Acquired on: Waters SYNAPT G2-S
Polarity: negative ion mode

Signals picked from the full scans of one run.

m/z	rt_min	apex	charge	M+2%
437.8247	2.82	2.3e2	-	-
359.8720	2.82	2.2e2	-	-
483.7954	2.82	1.9e2	-	-
463.8198	2.82	1.9e2	-	-
420.7940	2.82	1.9e2	-	-
181.8983	2.82	1.8e2	-	-
241.8821	2.84	5.7e2	-	-
195.9072	2.84	3.5e2	-	-
176.9796	2.84	3.4e2	-	-
342.8293	2.84	3.3e2	-	-
410.8049	2.84	3.2e2	-	-
183.9137	2.84	3.2e2	-	-
136.8625	2.84	3.2e2	-	-
289.8866	2.84	2.8e2	-	-
312.8430	2.84	2.3e2	-	-
147.8919	2.84	2.2e2	-	-
269.2120	2.84	1.7e2	-	-
296.8458	2.84	1.6e2	-	-
248.9116	2.84	1.5e2	-	-
170.9408	2.84	1.3e2	-	-
408.8251	2.85	7.1e2	-	-
326.9060	2.85	5.0e2	-	-
443.8319	2.85	4.1e2	-	-
496.7949	2.85	2.7e2	-	-
488.7676	2.85	2.2e2	-	-
148.9000	2.85	1.6e2	-	-
204.9933	2.85	1.5e2	-	-
601.7187	2.85	1.4e2	-	-
362.8758	2.85	1.3e2	-	-
180.9235	2.87	4.8e2	-	-
424.7873	2.87	2.9e2	-	-
138.9069	2.87	2.4e2	-	-
78.9587	2.87	2.3e2	-	-
350.8619	2.87	2.0e2	-	-
154.8951	2.87	1.7e2	-	-
441.7981	2.87	1.3e2	-	-
152.8953	2.89	1.0e3	-	-
291.8804	2.89	3.1e2	-	-
454.7833	2.89	3.0e2	-	-
144.9229	2.89	2.9e2	-	-
278.8987	2.91	3.4e2	-	-
225.8969	2.91	2.0e2	-	-
498.7847	2.92	4.5e2	-	-
486.7750	2.92	3.7e2	-	-
589.7688	2.92	2.6e2	-	-
338.8410	2.92	1.8e2	-	-
618.7750	2.94	2.8e2	-	-
371.8468	2.94	2.7e2	-	-
175.9602	2.94	2.2e2	-	-
264.8768	2.96	5.7e2	-	-
356.8298	2.96	2.3e2	-	-
457.7607	2.96	2.1e2	-	-
522.7826	2.96	2.1e2	-	-
206.9190	2.96	1.6e2	-	-
305.8616	2.97	5.7e2	-	-
168.8922	2.97	4.0e2	-	-
228.9604	2.99	4.6e2	-	-
478.7839	2.99	3.6e2	-	-
309.8647	2.99	3.6e2	-	-
183.9135	2.99	2.7e2	-	-
492.7733	2.99	2.0e2	-	-
165.9022	2.99	1.8e2	-	-
316.8719	3.01	2.5e2	-	-
350.8309	3.01	2.5e2	-	-
442.7536	3.01	1.8e2	-	-
285.9083	3.03	4.4e2	-	-
187.9424	3.03	3.4e2	-	-
326.8314	3.03	2.6e2	-	-
527.7314	3.03	2.4e2	-	-
322.8944	3.03	1.8e2	-	-
457.7842	3.03	1.7e2	-	-
488.7835	3.04	2.4e2	-	-
252.9037	3.04	2.1e2	-	-
295.8374	3.04	2.0e2	-	-
324.8560	3.04	1.8e2	-	-
325.1860	3.07	5.1e2	-	-
264.8817	3.07	4.4e2	-	-
391.7908	3.07	3.0e2	-	-
197.8919	3.07	2.0e2	-	-
304.8609	3.07	2.0e2	-	-
362.8769	3.07	1.9e2	-	-
212.9165	3.09	4.5e2	-	-
291.8858	3.09	4.0e2	-	-
323.9034	3.09	3.5e2	-	-
336.8788	3.09	3.3e2	-	-
407.8186	3.09	3.0e2	-	-
147.9408	3.09	3.0e2	-	-
340.8624	3.09	2.4e2	-	-
189.9305	3.09	2.1e2	-	-
451.7962	3.09	2.0e2	-	-
508.7480	3.09	1.9e2	-	-
350.8572	3.09	1.8e2	-	-
346.8920	3.09	1.7e2	-	-
100.9528	3.09	1.6e2	-	-
342.8168	3.11	7.2e2	-	-
289.8894	3.11	3.8e2	-	-
186.9304	3.11	3.7e2	-	-
523.7768	3.11	2.5e2	-	-
192.9333	3.11	2.4e2	-	-
171.0117	3.11	2.3e2	-	-
330.8443	3.11	2.3e2	-	-
599.7279	3.11	2.3e2	-	-
494.7940	3.11	2.0e2	-	-
182.8960	3.11	1.9e2	-	-
482.7964	3.12	4.3e2	-	-
341.8194	3.12	3.2e2	-	-
356.8326	3.12	3.1e2	-	-
312.8431	3.12	3.0e2	-	-
339.2031	3.12	3.0e2	-	-
344.8700	3.12	2.5e2	-	-
457.7991	3.12	2.0e2	-	-
104.9289	3.12	1.7e2	-	-
217.8584	3.14	4.1e2	-	-
455.7925	3.14	2.7e2	-	-
118.9666	3.14	2.5e2	-	-
506.7538	3.14	2.2e2	-	-
225.9005	3.14	2.1e2	-	-
333.2109	3.14	2.1e2	-	-
248.9029	3.14	2.1e2	-	-
556.7243	3.14	1.3e2	-	-
540.7651	3.14	1.2e2	-	-
164.8965	3.16	3.5e2	-	-
233.9320	3.16	3.4e2	-	-
451.7862	3.16	3.2e2	-	-
486.7671	3.16	2.8e2	-	-
484.8137	3.16	2.0e2	-	-
408.8320	3.17	4.8e2	-	-
158.9787	3.17	4.0e2	-	-
476.8263	3.17	2.1e2	-	-
187.9302	3.17	2.0e2	-	-
443.7917	3.17	1.5e2	-	-
342.8413	3.19	2.7e2	-	-
241.8944	3.19	2.6e2	-	-
519.7827	3.19	2.1e2	-	-
350.8301	3.19	1.9e2	-	-
365.8891	3.21	6.0e2	-	-
207.9770	3.21	3.6e2	-	-
638.7096	3.21	1.8e2	-	-
310.8703	3.21	1.5e2	-	-
521.7831	3.24	6.0e2	-	-
296.8178	3.24	3.3e2	-	-
466.8140	3.24	2.7e2	-	-
328.8329	3.24	1.7e2	-	-
154.9458	3.24	1.5e2	-	-
263.8670	3.26	8.1e2	-	-
166.9105	3.26	4.8e2	-	-
453.7994	3.26	3.4e2	-	-
242.9459	3.26	3.3e2	-	-
255.2350	3.26	2.1e2	-	-
296.8250	3.26	1.9e2	-	-
456.8668	3.26	1.9e2	-	-
391.7882	3.26	1.7e2	-	-
424.8385	3.26	1.3e2	-	-
150.9830	3.28	3.1e2	-	-
158.8930	3.28	2.8e2	-	-
350.8629	3.28	1.9e2	-	-
364.8096	3.28	1.8e2	-	-
454.7899	3.28	1.5e2	-	-
391.8534	3.28	1.0e2	-	-
498.7885	3.29	4.4e2	-	-
482.8037	3.29	3.7e2	-	-
283.2660	3.29	3.5e2	-	-
451.7935	3.29	3.2e2	-	-
410.8278	3.29	3.2e2	-	-
505.8117	3.29	2.4e2	-	-
295.9074	3.29	2.1e2	-	-
408.8152	3.29	2.1e2	-	-
312.8358	3.29	2.1e2	-	-
522.7754	3.29	1.7e2	-	-
410.7989	3.29	1.6e2	-	-
311.1738	3.31	3.2e2	-	-
294.8325	3.31	2.8e2	-	-
115.9206	3.31	2.5e2	-	-
409.8254	3.31	2.2e2	-	-
104.9276	3.31	2.2e2	-	-
364.8047	3.31	2.1e2	-	-
576.7418	3.31	1.8e2	-	-
605.7410	3.31	1.5e2	-	-
476.7683	3.33	3.6e2	-	-
276.9003	3.33	2.4e2	-	-
205.9366	3.33	2.3e2	-	-
618.7648	3.33	2.2e2	-	-
294.8741	3.33	2.1e2	-	-
392.8533	3.33	2.0e2	-	-
404.8454	3.33	2.0e2	-	-
241.9136	3.33	1.9e2	-	-
334.8653	3.35	5.9e2	-	-
396.8400	3.35	2.7e2	-	-
420.7932	3.35	2.3e2	-	-
398.8341	3.35	2.3e2	-	-
225.8962	3.35	2.2e2	-	-
508.7497	3.35	2.2e2	-	-
160.8935	3.36	4.0e2	-	-
335.8670	3.36	3.1e2	-	-
486.7678	3.36	2.9e2	-	-
589.7683	3.36	2.4e2	-	-
261.8525	3.36	2.2e2	-	-
344.8192	3.36	2.2e2	-	-
263.8687	3.38	9.0e2	-	-
308.8676	3.38	8.2e2	-	-
337.8631	3.38	4.7e2	-	-
312.8409	3.38	3.7e2	-	-
99.9256	3.38	3.4e2	-	-
171.0131	3.38	3.3e2	-	-
241.8944	3.38	3.2e2	-	-
379.8216	3.38	2.9e2	-	-
326.8419	3.38	2.0e2	-	-
78.9591	3.38	1.7e2	-	-
241.8840	3.41	5.8e2	-	-
204.9940	3.41	2.5e2	-	-
190.8889	3.41	2.0e2	-	-
225.9002	3.41	2.0e2	-	-
161.9270	3.41	1.7e2	-	-
455.7950	3.43	2.9e2	-	-
268.8738	3.43	2.4e2	-	-
476.7804	3.44	5.0e2	-	-
338.8582	3.44	4.8e2	-	-
321.8882	3.44	2.6e2	-	-
622.7112	3.44	2.1e2	-	-
435.8212	3.44	1.6e2	-	-
322.8937	3.44	1.3e2	-	-
472.8370	3.46	5.9e2	-	-
118.9664	3.46	3.5e2	-	-
394.8940	3.46	3.4e2	-	-
163.9417	3.46	3.3e2	-	-
242.9433	3.46	2.8e2	-	-
207.9793	3.46	2.5e2	-	-
278.9003	3.46	2.3e2	-	-
488.7677	3.46	2.3e2	-	-
184.9470	3.46	2.2e2	-	-
353.8603	3.46	1.8e2	-	-
309.8634	3.48	3.5e2	-	-
252.9056	3.48	2.9e2	-	-
350.8346	3.48	2.0e2	-	-
519.7830	3.48	1.8e2	-	-
326.8462	3.49	3.0e2	-	-
456.8620	3.49	2.2e2	-	-
469.8379	3.49	1.9e2	-	-
356.8297	3.49	1.9e2	-	-
180.9230	3.51	7.1e2	-	-
342.8211	3.51	4.7e2	-	-
420.8515	3.51	3.1e2	-	-
498.7774	3.51	1.8e2	-	-
136.9096	3.53	5.4e2	-	-
311.8338	3.53	3.1e2	-	-
523.7752	3.53	2.6e2	-	-
667.7070	3.53	2.0e2	-	-
126.8820	3.53	1.6e2	-	-
264.8738	3.55	4.3e2	-	-
338.8416	3.55	3.9e2	-	-
324.8635	3.55	3.6e2	-	-
236.9299	3.55	3.2e2	-	-
154.9743	3.55	3.1e2	-	-
161.8936	3.55	2.2e2	-	-
181.8975	3.55	2.2e2	-	-
482.7901	3.56	5.1e2	-	-
342.8424	3.56	3.1e2	-	-
291.8846	3.56	2.6e2	-	-
183.9140	3.56	2.3e2	-	-
324.8833	3.56	1.8e2	-	-
229.8770	3.56	1.8e2	-	-
522.7824	3.56	1.4e2	-	-
255.2355	3.56	1.3e2	-	-
198.9372	3.58	6.5e2	-	-
304.9146	3.58	6.1e2	-	-
437.8158	3.58	5.7e2	-	-
342.8351	3.58	3.6e2	-	-
176.9799	3.58	3.5e2	-	-
211.9088	3.58	3.3e2	-	-
233.1546	3.58	3.2e2	-	-
186.9311	3.58	2.8e2	-	-
323.9026	3.58	2.7e2	-	-
311.1692	3.58	2.3e2	-	-
318.8993	3.58	2.0e2	-	-
156.8947	3.60	3.2e2	-	-
233.9320	3.60	3.0e2	-	-
206.9198	3.60	2.8e2	-	-
599.7219	3.60	2.6e2	-	-
410.8205	3.60	2.4e2	-	-
362.8764	3.60	2.2e2	-	-
208.9161	3.60	1.8e2	-	-
492.7818	3.61	2.6e2	-	-
474.8337	3.61	2.2e2	-	-
148.9005	3.61	2.0e2	-	-
456.7905	3.61	1.5e2	-	-
480.8103	3.61	1.4e2	-	-
191.9501	3.61	1.0e2	-	-
283.2681	3.63	4.5e2	-	-
164.8950	3.63	3.5e2	-	-
294.8701	3.63	2.8e2	-	-
103.9494	3.63	2.7e2	-	-
207.9775	3.63	2.7e2	-	-
310.8685	3.63	2.4e2	-	-
421.8012	3.63	2.4e2	-	-
234.9144	3.63	2.3e2	-	-
505.8028	3.63	2.3e2	-	-
248.9010	3.63	2.2e2	-	-
556.7383	3.63	1.5e2	-	-
395.8351	3.63	1.4e2	-	-
404.8441	3.65	2.0e2	-	-
408.7911	3.67	4.9e2	-	-
192.9299	3.67	3.6e2	-	-
218.9830	3.67	3.3e2	-	-
396.8408	3.67	3.0e2	-	-
388.8742	3.67	2.7e2	-	-
313.8169	3.67	2.3e2	-	-
480.7878	3.67	2.2e2	-	-
332.8724	3.67	1.9e2	-	-
179.9821	3.67	1.6e2	-	-
100.9531	3.67	1.2e2	-	-
451.7930	3.68	3.5e2	-	-
424.8284	3.68	2.0e2	-	-
180.9002	3.70	6.7e2	-	-
278.9053	3.70	5.2e2	-	-
453.8231	3.70	2.5e2	-	-
225.8989	3.70	2.2e2	-	-
206.9170	3.70	1.6e2	-	-
341.8187	3.70	1.5e2	-	-
276.8998	3.72	4.1e2	-	-
322.8891	3.72	2.7e2	-	-
150.9819	3.72	2.5e2	-	-
486.7870	3.72	2.5e2	-	-
144.9239	3.72	2.4e2	-	-
189.9323	3.72	2.2e2	-	-
230.9556	3.75	3.9e2	-	-
394.8933	3.75	3.0e2	-	-
162.8956	3.75	2.8e2	-	-
326.8340	3.75	2.7e2	-	-
492.8056	3.75	1.8e2	-	-
344.8185	3.75	1.7e2	-	-
312.8405	3.75	1.6e2	-	-
296.8472	3.75	1.6e2	-	-
308.8635	3.76	6.4e2	-	-
218.8696	3.76	3.9e2	-	-
171.0125	3.76	3.4e2	-	-
476.8118	3.76	2.4e2	-	-
339.8615	3.76	1.8e2	-	-
118.9943	3.76	1.7e2	-	-
222.9864	3.76	1.4e2	-	-
527.7326	3.76	1.3e2	-	-
408.8264	3.78	6.3e2	-	-
338.8653	3.78	5.9e2	-	-
334.8818	3.78	5.7e2	-	-
166.9104	3.78	5.2e2	-	-
296.8226	3.78	4.9e2	-	-
453.7837	3.78	4.2e2	-	-
505.8046	3.78	3.3e2	-	-
182.8980	3.78	2.8e2	-	-
478.7946	3.78	2.3e2	-	-
154.9741	3.78	2.2e2	-	-
344.8729	3.78	1.6e2	-	-
554.7268	3.78	1.6e2	-	-
250.9089	3.80	4.4e2	-	-
195.9056	3.80	2.1e2	-	-
234.9115	3.80	1.9e2	-	-
421.8459	3.80	1.6e2	-	-
212.9311	3.80	1.5e2	-	-
285.9104	3.80	1.2e2	-	-
291.8844	3.81	3.3e2	-	-
311.8360	3.81	2.7e2	-	-
407.8226	3.81	2.7e2	-	-
303.8673	3.81	2.5e2	-	-
330.8810	3.81	1.8e2	-	-
298.8266	3.81	1.6e2	-	-
237.9281	3.81	1.6e2	-	-
172.8663	3.81	1.5e2	-	-
482.7908	3.83	2.7e2	-	-
494.7950	3.83	2.6e2	-	-
196.9427	3.83	2.3e2	-	-
333.8984	3.83	1.8e2	-	-
241.9125	3.83	1.5e2	-	-
353.8574	3.83	1.4e2	-	-
523.7726	3.83	1.2e2	-	-
154.8960	3.83	1.2e2	-	-
338.8421	3.85	2.8e2	-	-
117.9287	3.85	2.2e2	-	-
241.8887	3.87	4.4e2	-	-
498.7852	3.87	4.3e2	-	-
160.8922	3.87	3.5e2	-	-
323.9009	3.87	3.2e2	-	-
318.8973	3.87	2.9e2	-	-
488.8089	3.87	2.8e2	-	-
269.2144	3.87	2.5e2	-	-
356.8303	3.87	2.3e2	-	-
667.7092	3.87	2.0e2	-	-
258.9184	3.88	6.7e2	-	-
339.8317	3.88	4.8e2	-	-
469.8298	3.88	3.0e2	-	-
346.8918	3.88	3.0e2	-	-
599.7253	3.88	2.9e2	-	-
264.8839	3.88	1.9e2	-	-
424.8150	3.88	1.9e2	-	-
181.9768	3.88	1.4e2	-	-
375.8466	3.90	5.4e2	-	-
188.9501	3.90	4.8e2	-	-
180.9133	3.90	4.5e2	-	-
161.8944	3.90	2.2e2	-	-
138.9071	3.90	2.0e2	-	-
208.9160	3.90	1.7e2	-	-
316.8752	3.90	1.6e2	-	-
